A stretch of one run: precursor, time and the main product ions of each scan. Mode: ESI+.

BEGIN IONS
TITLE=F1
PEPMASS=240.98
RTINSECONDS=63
84.97 8
103.01 7
108.89 7
116.97 6
120.95 7
128.07 6
162.98 100
180.99 12
189.13 8
197.93 7
203.45 7
217.96 6
231.12 11
232.17 7
END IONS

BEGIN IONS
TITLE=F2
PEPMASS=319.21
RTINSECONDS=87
87.33 8
102.18 9
162.97 100
163.98 8
165.97 9
180.98 19
184.97 11
198.49 9
206.93 8
238.97 8
240.70 11
240.99 74
241.99 8
242.99 18
END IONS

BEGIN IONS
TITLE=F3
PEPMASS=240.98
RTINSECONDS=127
97.75 8
144.99 9
156.94 9
160.95 9
160.99 8
162.97 100
163.07 8
164.10 9
164.97 13
168.92 7
180.99 30
182.98 8
201.98 9
209.13 8
END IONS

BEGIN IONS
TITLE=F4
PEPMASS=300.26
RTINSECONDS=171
140.15 9
151.11 5
171.13 5
171.62 5
188.02 5
208.18 5
219.97 5
235.17 6
240.99 6
262.19 6
263.73 9
278.66 6
291.76 5
300.28 100
END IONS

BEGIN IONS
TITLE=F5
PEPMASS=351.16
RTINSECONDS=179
101.26 8
142.05 6
145.15 7
187.76 7
203.07 6
227.85 6
230.97 12
235.09 7
249.16 8
266.61 6
331.23 8
333.69 6
349.18 15
351.18 100
END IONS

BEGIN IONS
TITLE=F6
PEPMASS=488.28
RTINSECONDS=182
167.99 3
219.05 3
269.09 4
300.93 3
375.04 4
390.97 4
411.23 4
413.27 5
416.69 6
431.09 4
461.09 4
470.27 4
486.28 4
488.30 100
END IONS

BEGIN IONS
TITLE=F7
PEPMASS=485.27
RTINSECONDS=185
197.13 38
219.03 38
228.11 35
241.12 43
401.18 40
407.12 35
407.18 40
412.05 36
413.26 100
466.32 90
470.29 56
471.29 44
482.21 38
485.32 36
END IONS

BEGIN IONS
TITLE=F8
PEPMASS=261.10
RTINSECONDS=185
131.77 6
136.04 5
162.97 8
179.05 6
183.13 7
210.58 6
214.94 5
221.12 6
234.62 10
240.96 5
253.15 6
258.28 6
261.11 100
261.18 6
END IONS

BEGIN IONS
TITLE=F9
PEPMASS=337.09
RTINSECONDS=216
96.67 13
101.95 12
179.96 24
204.13 12
214.92 11
237.93 12
244.79 13
257.98 25
260.69 10
262.04 10
271.16 10
335.22 18
335.26 10
337.11 100
END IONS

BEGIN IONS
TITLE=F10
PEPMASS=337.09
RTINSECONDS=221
127.09 11
162.97 10
164.94 8
178.96 10
179.96 9
180.95 13
184.03 12
214.92 9
216.50 9
221.51 9
257.98 16
261.97 8
282.09 8
337.11 100
END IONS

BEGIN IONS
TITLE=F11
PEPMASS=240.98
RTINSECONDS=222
44.97 6
48.02 8
48.40 11
55.63 7
92.89 7
113.23 6
138.04 9
162.97 100
163.98 7
164.97 12
176.95 7
180.98 20
182.98 8
209.09 6
END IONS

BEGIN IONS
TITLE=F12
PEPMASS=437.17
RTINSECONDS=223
96.52 9
134.98 11
172.64 7
289.97 12
293.19 8
318.89 7
347.22 11
349.89 7
359.63 8
361.13 8
377.02 8
435.23 8
437.13 8
437.19 100
END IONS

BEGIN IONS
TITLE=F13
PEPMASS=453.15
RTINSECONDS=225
91.06 7
152.95 5
187.11 5
276.96 5
285.26 5
285.60 6
296.94 4
334.66 5
375.93 5
377.88 5
383.13 5
404.94 5
450.37 5
453.17 100
END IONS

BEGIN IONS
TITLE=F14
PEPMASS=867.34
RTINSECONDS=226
260.95 5
299.60 4
303.25 4
393.19 7
437.19 6
439.19 4
453.16 100
454.17 31
455.17 11
456.17 4
728.80 5
783.72 4
796.82 4
812.36 5
END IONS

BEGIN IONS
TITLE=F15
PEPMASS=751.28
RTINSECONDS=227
265.95 7
295.13 7
437.19 100
437.25 7
438.20 22
439.20 14
452.79 7
453.17 7
463.22 7
494.35 7
549.77 6
550.87 6
604.85 7
626.72 7
END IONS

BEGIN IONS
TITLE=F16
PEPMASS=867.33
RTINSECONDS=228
161.02 2
175.79 2
185.12 3
297.01 2
335.28 2
418.87 2
437.19 8
452.82 2
453.17 100
454.17 23
455.17 18
456.17 3
457.18 3
772.74 2
END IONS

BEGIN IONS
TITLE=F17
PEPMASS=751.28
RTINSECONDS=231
366.21 8
368.62 6
409.89 6
437.01 7
437.19 100
438.20 28
438.27 6
439.20 13
503.75 8
629.14 8
649.84 6
651.04 6
674.83 6
749.49 9
END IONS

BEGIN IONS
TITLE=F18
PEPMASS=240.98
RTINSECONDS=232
135.08 9
137.13 6
162.97 100
163.07 7
164.98 12
169.00 8
177.02 8
180.98 6
191.63 8
201.99 7
232.87 8
238.25 8
240.98 6
241.11 6
END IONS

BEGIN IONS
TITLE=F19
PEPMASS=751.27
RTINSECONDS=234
193.13 6
296.92 7
311.99 7
337.11 11
366.13 7
430.92 6
437.19 100
438.06 7
438.19 10
622.45 6
629.76 6
647.23 7
659.50 6
700.18 7
END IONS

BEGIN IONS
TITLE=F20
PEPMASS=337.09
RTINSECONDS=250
74.54 9
106.73 9
119.08 9
158.96 9
179.96 14
237.17 9
246.06 10
277.19 9
298.30 9
311.08 9
335.13 12
336.81 9
337.10 100
337.17 10
END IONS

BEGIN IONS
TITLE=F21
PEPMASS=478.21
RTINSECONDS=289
107.97 7
131.07 4
133.09 6
240.32 5
261.01 4
286.88 5
353.09 5
386.50 6
387.84 5
448.70 4
458.60 4
475.27 5
476.23 4
478.23 100
END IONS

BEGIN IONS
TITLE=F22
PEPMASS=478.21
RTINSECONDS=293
309.42 1
316.42 1
344.87 1
355.19 1
373.50 1
412.99 1
413.04 1
419.04 1
422.75 1
454.86 1
455.73 1
467.48 1
478.16 1
478.23 100
END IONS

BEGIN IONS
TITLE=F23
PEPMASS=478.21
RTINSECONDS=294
109.07 1
165.06 2
215.93 2
309.08 1
360.63 1
381.66 2
387.05 1
399.07 2
406.03 2
415.15 2
435.06 2
475.04 1
478.23 100
478.33 3
END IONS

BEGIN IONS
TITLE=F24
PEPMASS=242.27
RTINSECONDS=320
49.24 6
75.98 6
80.06 6
143.81 8
144.00 6
147.76 8
156.00 6
157.97 6
162.97 11
165.12 7
206.88 6
212.07 6
242.15 6
242.28 100
END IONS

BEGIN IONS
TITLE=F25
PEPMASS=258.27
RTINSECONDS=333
102.38 8
111.97 7
121.00 7
139.11 7
157.34 7
186.90 8
186.93 7
201.05 7
216.97 6
219.09 7
248.41 8
255.90 7
256.26 7
258.28 100
END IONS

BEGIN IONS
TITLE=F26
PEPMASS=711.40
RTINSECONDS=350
96.90 7
262.86 7
272.12 7
288.92 8
365.14 100
366.14 60
366.30 7
367.14 22
368.14 11
368.26 7
422.16 8
598.35 26
708.38 7
711.43 35
END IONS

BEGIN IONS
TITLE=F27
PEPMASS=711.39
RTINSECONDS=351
114.68 10
149.88 7
249.09 7
278.89 6
362.93 6
365.14 100
366.14 77
367.14 27
368.15 11
383.23 8
548.43 7
598.35 30
599.34 13
711.43 87
END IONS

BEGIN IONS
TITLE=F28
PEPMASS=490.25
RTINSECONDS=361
140.92 3
142.93 3
220.94 3
288.92 4
330.97 3
350.92 3
401.23 3
406.19 3
410.86 4
424.18 3
441.62 3
442.22 3
487.28 3
490.27 100
END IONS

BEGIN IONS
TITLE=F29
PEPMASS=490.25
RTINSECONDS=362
145.07 2
149.10 2
199.12 2
335.11 2
363.18 2
365.14 3
383.16 3
396.19 2
408.20 2
412.37 2
424.21 2
446.83 2
490.27 100
490.56 2
END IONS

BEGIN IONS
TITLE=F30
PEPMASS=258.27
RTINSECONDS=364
103.07 7
133.10 6
140.92 6
169.77 6
174.71 6
185.05 7
193.01 6
194.09 6
232.15 7
232.38 6
240.27 6
256.25 6
256.30 12
258.28 100
END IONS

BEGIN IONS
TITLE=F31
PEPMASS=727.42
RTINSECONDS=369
293.22 7
338.16 6
349.30 6
376.21 7
450.86 6
504.80 7
509.68 9
621.82 7
646.77 7
650.34 8
665.26 7
725.43 8
725.65 8
727.46 100
END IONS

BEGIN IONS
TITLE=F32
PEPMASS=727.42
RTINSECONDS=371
215.09 6
279.16 6
342.17 6
450.74 6
517.81 6
612.38 5
624.82 5
650.75 5
672.12 6
677.52 5
683.02 5
727.28 8
727.38 6
727.46 100
END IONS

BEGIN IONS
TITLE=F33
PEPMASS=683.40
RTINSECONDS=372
226.95 4
262.98 5
268.97 4
288.93 5
331.17 4
393.30 5
396.55 4
419.23 6
530.74 5
597.32 6
599.40 5
637.75 5
644.01 4
683.43 100
END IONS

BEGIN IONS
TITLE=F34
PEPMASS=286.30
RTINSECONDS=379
127.15 9
186.99 9
192.06 8
209.19 7
210.98 10
220.93 13
231.90 8
254.58 11
260.86 10
283.59 7
284.16 8
284.29 11
284.33 8
286.31 100
END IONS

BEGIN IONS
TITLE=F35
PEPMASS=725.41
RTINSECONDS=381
269.15 8
288.16 9
401.24 7
411.93 7
413.88 7
466.87 8
494.91 7
607.86 9
612.36 30
613.37 24
637.77 7
639.87 9
722.51 7
725.45 100
END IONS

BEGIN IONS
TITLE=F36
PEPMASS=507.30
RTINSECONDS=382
127.04 6
155.06 4
156.07 4
171.06 4
232.07 4
243.13 4
319.91 4
346.00 4
381.20 4
403.17 4
415.31 4
424.15 5
507.24 7
507.33 100
END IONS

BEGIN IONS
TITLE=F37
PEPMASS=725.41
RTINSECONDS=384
234.11 7
288.16 4
289.16 1
347.19 4
365.20 1
383.23 1
488.26 1
515.31 1
612.36 32
613.36 14
614.36 5
625.39 2
697.44 1
725.44 100
END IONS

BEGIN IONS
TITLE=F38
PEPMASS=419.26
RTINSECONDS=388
127.04 5
142.06 3
149.02 3
293.14 3
312.84 3
319.18 3
335.06 4
340.77 3
340.89 3
362.61 3
388.85 3
417.29 3
419.18 16
419.28 100
END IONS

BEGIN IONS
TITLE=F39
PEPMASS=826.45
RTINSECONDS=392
579.34 3
585.33 2
659.81 3
704.39 6
705.38 3
707.43 7
708.43 3
760.23 3
764.49 2
808.47 4
809.48 3
810.49 3
826.24 3
826.49 100
END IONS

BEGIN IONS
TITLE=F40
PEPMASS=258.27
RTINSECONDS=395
47.32 8
94.95 6
133.32 7
143.98 6
149.13 6
173.98 6
178.99 6
187.00 6
207.87 7
224.05 6
227.86 6
256.26 15
256.30 7
258.28 100
END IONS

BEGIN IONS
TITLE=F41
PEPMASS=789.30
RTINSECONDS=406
158.97 18
234.12 30
243.95 18
314.22 16
354.50 15
365.21 17
426.91 16
667.75 16
676.25 62
677.35 19
678.25 25
679.27 30
787.53 17
789.35 100
END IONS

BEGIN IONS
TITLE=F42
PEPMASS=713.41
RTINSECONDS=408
220.94 3
226.95 2
290.18 6
333.18 3
387.16 2
490.26 3
498.35 3
503.31 5
600.36 28
601.37 9
629.26 3
629.41 2
713.44 100
713.56 3
END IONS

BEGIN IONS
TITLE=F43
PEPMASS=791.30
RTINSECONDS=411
423.27 8
482.14 8
490.24 7
676.25 36
677.26 20
678.25 31
679.26 14
680.25 9
691.24 7
713.26 7
764.82 9
789.34 74
791.34 100
791.47 7
END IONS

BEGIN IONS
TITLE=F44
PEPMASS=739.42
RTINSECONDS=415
226.96 1
234.11 3
252.11 2
288.16 4
347.19 2
519.28 2
612.36 4
613.36 2
626.38 28
627.38 13
628.38 2
640.40 1
722.79 1
739.46 100
END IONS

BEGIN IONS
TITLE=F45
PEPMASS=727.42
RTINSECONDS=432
226.95 3
234.11 3
292.17 3
308.17 3
347.20 3
403.27 3
596.85 3
614.38 21
615.38 17
616.39 5
627.42 3
653.76 3
682.29 3
727.46 100
END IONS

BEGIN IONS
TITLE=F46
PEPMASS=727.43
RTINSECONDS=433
269.99 1
290.17 1
291.18 1
347.19 2
385.24 2
403.26 2
436.86 1
614.38 32
615.38 7
616.38 3
616.45 1
627.41 1
725.43 1
727.46 100
END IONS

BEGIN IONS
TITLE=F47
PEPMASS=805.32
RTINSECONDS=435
93.38 5
136.04 5
234.11 9
504.27 7
508.31 6
647.42 6
661.07 5
690.27 19
691.27 9
692.26 21
693.27 16
694.26 9
803.36 66
805.35 100
END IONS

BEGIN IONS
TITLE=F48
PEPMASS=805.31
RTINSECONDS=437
226.95 10
234.11 7
365.21 9
366.07 7
368.06 9
504.27 9
593.71 7
690.27 38
691.27 12
692.27 31
693.27 10
713.23 7
803.36 98
805.36 100
END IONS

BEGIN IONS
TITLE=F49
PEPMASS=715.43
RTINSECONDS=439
127.03 4
208.96 3
365.14 4
387.26 5
447.90 4
532.30 4
546.33 5
602.38 48
603.38 23
604.38 5
662.74 4
671.72 4
672.49 4
715.46 100
END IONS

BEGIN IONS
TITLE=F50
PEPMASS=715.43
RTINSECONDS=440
216.94 3
292.19 5
293.20 2
352.78 2
406.28 2
505.33 6
506.33 4
548.46 2
602.38 33
603.38 18
604.37 7
712.41 2
713.31 2
715.46 100
END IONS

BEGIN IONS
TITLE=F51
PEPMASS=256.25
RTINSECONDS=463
128.55 4
130.95 4
144.06 5
154.03 5
184.98 5
189.17 4
198.02 4
208.45 4
214.21 4
232.97 4
240.16 4
240.27 4
254.26 6
256.26 100
END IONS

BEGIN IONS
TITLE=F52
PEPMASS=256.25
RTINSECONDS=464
88.80 3
102.10 4
131.96 3
145.91 4
162.97 3
166.17 3
189.00 4
213.19 4
214.92 4
231.05 3
256.12 4
256.20 4
256.26 100
256.30 4
END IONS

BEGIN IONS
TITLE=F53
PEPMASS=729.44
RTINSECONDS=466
234.11 4
292.19 4
293.21 2
319.17 2
347.20 5
453.78 2
535.01 2
568.81 2
592.84 2
616.39 32
617.40 19
618.41 5
629.43 2
729.48 100
END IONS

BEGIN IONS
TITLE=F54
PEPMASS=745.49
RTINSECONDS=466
97.43 8
122.07 7
158.96 8
200.95 8
265.95 7
288.93 8
371.17 7
408.85 7
431.76 9
487.87 8
607.12 8
743.50 9
745.45 7
745.52 100
END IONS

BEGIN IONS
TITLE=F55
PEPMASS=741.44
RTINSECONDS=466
133.98 41
226.95 55
268.96 56
302.81 45
350.22 61
423.25 42
469.93 44
523.74 41
628.39 100
653.27 45
698.38 49
737.49 68
739.56 52
741.49 70
END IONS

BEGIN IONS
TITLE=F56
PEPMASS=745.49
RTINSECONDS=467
155.07 4
168.08 4
188.08 4
226.95 8
393.12 4
551.80 4
628.43 4
629.42 5
650.36 4
671.42 4
742.30 6
743.27 4
745.45 8
745.52 100
END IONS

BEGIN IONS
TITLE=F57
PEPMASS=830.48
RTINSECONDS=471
226.95 13
596.88 10
606.09 13
628.86 11
641.13 11
653.26 12
683.04 11
729.23 11
747.14 10
750.79 11
761.17 10
763.81 11
809.77 10
830.52 100
END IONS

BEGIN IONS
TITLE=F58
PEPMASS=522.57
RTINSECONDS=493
173.16 8
229.07 8
233.15 8
308.61 7
365.13 7
410.04 7
438.15 7
455.03 9
481.09 8
496.54 10
507.52 11
519.27 9
520.58 8
522.60 100
END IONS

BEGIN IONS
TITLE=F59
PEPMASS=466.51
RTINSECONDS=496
178.12 7
226.96 15
242.28 7
256.30 7
264.98 8
276.16 7
276.97 7
288.91 7
321.74 8
329.21 7
353.89 7
423.74 7
424.31 7
466.54 100
END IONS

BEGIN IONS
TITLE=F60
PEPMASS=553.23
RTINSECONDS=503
240.13 8
288.93 9
419.19 10
465.10 9
486.87 8
519.00 11
532.56 8
537.27 10
548.85 10
550.33 13
551.34 8
553.25 100
553.35 11
553.59 8
END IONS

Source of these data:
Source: Cyanobacteria
Acquired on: maXis
Preparation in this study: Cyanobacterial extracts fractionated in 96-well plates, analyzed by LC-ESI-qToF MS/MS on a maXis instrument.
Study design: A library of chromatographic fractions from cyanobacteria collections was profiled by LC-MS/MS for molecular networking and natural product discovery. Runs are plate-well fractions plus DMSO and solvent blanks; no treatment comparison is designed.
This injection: method: LC-ESI-qToF MS/MS, maXis
Title: Cyanobacteria
MassIVE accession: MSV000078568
